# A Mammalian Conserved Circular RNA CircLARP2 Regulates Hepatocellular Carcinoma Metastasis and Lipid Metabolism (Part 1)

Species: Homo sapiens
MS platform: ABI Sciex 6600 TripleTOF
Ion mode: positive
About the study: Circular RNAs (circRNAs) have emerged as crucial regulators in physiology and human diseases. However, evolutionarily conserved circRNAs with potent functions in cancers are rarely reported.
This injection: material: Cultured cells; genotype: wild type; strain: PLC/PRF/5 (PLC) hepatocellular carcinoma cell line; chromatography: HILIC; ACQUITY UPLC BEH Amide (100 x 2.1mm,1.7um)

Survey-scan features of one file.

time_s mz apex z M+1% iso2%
456 322.070 2.0e3 - - -
457 515.196 8.8e3 1 30 -
457 327.078 8.0e3 - - -
457 172.060 4.7e3 - - -
457 812.832 4.5e3 1 37 -
457 371.263 3.5e3 1 25 -
457 350.154 3.4e3 1 29 -
457 589.277 2.6e3 - - -
457 823.822 2.6e3 1 46 -
458 259.127 6.1e3 - - -
458 223.082 4.8e3 - - -
458 611.022 3.1e3 - - -
458 343.052 2.1e3 - - -
458 263.122 1.9e3 - - -
459 325.042 1.2e4 1 17 -
459 315.057 2.5e3 - - -
459 345.070 2.4e3 - - -
459 834.809 2.0e3 - - -
459 859.277 3.8e3 - - -
459 404.091 3.8e3 - - -
459 369.222 2.4e3 - - -
460 290.142 4.3e3 - - -
460 347.022 2.7e3 - - -
460 629.309 2.2e3 2 63 -
460 679.123 2.0e3 - - -
461 492.238 8.0e3 1 24 -
461 304.162 7.6e3 - - -
461 134.044 3.2e3 - - -
461 1134.428 2.5e3 - - -
461 1131.299 2.4e3 - - -
461 291.081 2.3e3 - - -
461 757.023 2.1e3 3 76 -
461 1131.432 1.8e3 - - -
461 447.180 1.8e3 - - -
462 487.162 9.6e3 1 22 -
462 465.179 5.1e3 - - -
462 771.259 5.0e3 1 32 -
462 503.132 2.7e3 - - -
462 1134.446 2.6e3 - - -
462 1134.580 2.6e3 - - -
462 1137.581 2.5e3 - - -
462 1134.295 2.5e3 - - -
462 1134.159 2.3e3 - - -
462 272.171 2.2e3 - - -
462 1131.154 2.0e3 - - -
462 540.199 2.0e3 - - -
462 471.066 4.9e3 - - -
462 941.123 4.3e3 1 33 -
462 526.122 2.9e3 - - -
462 692.321 2.6e3 2 79 -
462 538.078 2.5e3 - - -
462 346.025 2.1e3 - - -
463 590.089 3.9e3 1 27 -
463 401.211 3.5e3 1 27 -
463 588.208 3.4e3 - - -
463 466.011 2.9e3 - - -
463 461.197 2.3e3 - - -
463 372.221 1.9e3 - - -
463 504.174 1.9e3 - - -
464 654.092 6.0e3 1 28 -
464 236.150 5.5e3 2 27 -
464 266.040 4.8e3 1 13 -
464 471.288 3.0e3 1 28 -
464 601.282 2.1e3 - - -
464 171.150 1.9e3 - - -
464 1020.454 1.8e3 1 43 -
465 304.159 1.0e4 - - -
465 734.057 5.8e3 - - -
465 340.018 4.2e3 - - -
465 625.097 2.7e3 1 29 -
465 475.211 2.0e3 - - -
465 647.081 1.8e3 1 41 -
466 157.060 6.2e3 - - -
466 248.031 4.6e3 - - -
466 356.074 3.1e3 - - -
466 628.289 2.7e3 1 41 -
466 206.021 2.2e3 - - -
466 259.113 2.0e3 - - -
466 981.128 3.9e3 1 36 -
466 387.196 2.6e3 1 24 -
466 329.190 1.9e3 - - -
467 157.078 6.8e3 - - -
467 359.191 3.8e3 1 25 -
467 176.036 2.9e3 - - -
467 942.108 2.2e3 - - -
468 491.065 5.3e3 - - -
468 489.119 4.7e3 - - -
468 487.162 2.7e3 - - -
468 360.139 2.5e3 - - -
468 625.294 2.5e3 - - -
469 188.174 1.3e4 1 11 -
469 464.231 7.2e3 1 20 -
469 569.324 6.9e3 1 32 -
469 283.018 6.8e3 - - -
469 465.177 4.0e3 - - -
469 373.207 3.7e3 1 33 -
469 285.168 3.7e3 2 47 -
469 646.320 2.7e3 2 56 -
469 1015.534 2.2e3 - - -
469 171.148 2.2e3 - - -
469 348.134 2.0e3 - - -
469 355.153 1.9e3 - - -
469 243.025 9.9e3 1 9 -
469 386.996 5.8e3 1 11 -
469 727.321 5.6e3 1 37 -
469 145.048 5.4e3 - - -
469 449.075 3.0e3 - - -
469 241.080 2.8e3 - - -
469 220.011 2.4e3 - - -
469 387.258 2.2e3 - - -
469 499.080 2.1e3 - - -
469 1015.967 1.9e3 - - -
470 451.164 7.7e3 - - -
470 299.083 4.9e3 - - -
470 429.088 3.2e3 - - -
470 770.276 3.0e3 - - -
470 181.000 2.9e3 - - -
470 864.402 2.1e3 1 75 -
471 148.060 1.4e4 - - -
471 450.015 5.4e3 - - -
471 204.151 3.5e3 - - -
471 318.175 3.0e3 - - -
471 748.294 2.1e3 1 42 -
471 528.187 2.0e3 - - -
472 290.144 8.8e3 - - -
472 227.065 4.1e3 - - -
472 262.135 4.0e3 - - -
472 490.000 2.8e3 - - -
472 753.278 2.3e3 - - -
472 869.496 2.1e3 - - -
472 430.040 2.0e3 - - -
472 306.092 1.9e3 - - -
472 471.206 1.8e3 - - -
472 378.148 9.2e3 - - -
472 669.794 6.4e3 2 63 -
472 134.043 3.7e3 - - -
472 842.421 3.7e3 - - -
472 262.138 3.5e3 - - -
472 1053.977 3.0e3 - - -
472 1053.780 2.5e3 - - -
472 753.132 2.5e3 - - -
472 561.278 2.5e3 - - -
472 878.151 2.5e3 3 141 -
472 374.155 2.1e3 - - -
472 233.060 2.0e3 - - -
472 878.994 1.9e3 - - -
473 584.953 1.6e4 1 13 6
473 730.234 1.3e4 1 29 9
473 291.126 1.2e4 1 17 -
473 506.096 1.1e4 1 23 -
473 355.072 5.5e3 - - -
473 231.060 5.3e3 - - -
473 752.352 5.1e3 3 93 -
473 878.318 4.7e3 - - -
473 541.046 3.5e3 - - -
473 606.935 3.4e3 - - -
473 340.078 3.3e3 1 21 -
473 878.648 3.2e3 - - -
473 522.069 2.7e3 - - -
473 330.935 2.7e3 - - -
473 708.253 2.6e3 1 34 -
473 1054.180 2.4e3 - - -
473 356.103 2.4e3 - - -
473 338.038 2.0e3 - - -
473 466.102 1.9e3 - - -
473 759.682 1.8e3 - - -
474 205.082 1.1e4 - - -
474 274.970 3.8e3 - - -
474 250.073 3.1e3 - - -
474 152.053 2.7e3 - - -
474 414.160 2.0e3 - - -
474 415.213 1.8e3 - - -
474 320.107 9.7e3 1 15 -
474 429.037 7.1e3 - - -
474 273.036 3.4e3 - - -
474 364.135 3.3e3 - - -
474 417.158 2.8e3 - - -
475 324.054 6.1e3 - - -
475 696.980 4.5e3 - - -
475 331.034 3.5e3 - - -
475 676.160 2.6e3 - - -
475 360.138 2.6e3 - - -
475 259.111 2.1e3 - - -
475 718.964 1.8e3 - - -
476 647.597 3.4e3 2 63 -
476 869.063 2.7e3 - - -
476 274.013 2.4e3 - - -
476 250.056 2.0e3 - - -
477 304.161 1.3e4 - - -
477 391.143 9.1e3 1 22 -
477 350.118 3.4e3 - - -
477 112.050 3.3e3 - - -
477 152.056 2.9e3 - - -
477 361.044 2.2e3 - - -
477 426.989 1.3e4 - - -
477 364.062 6.7e3 - - -
477 444.027 3.0e3 - - -
477 553.781 2.9e3 - - -
477 111.090 2.8e3 - - -
477 345.138 2.0e3 - - -
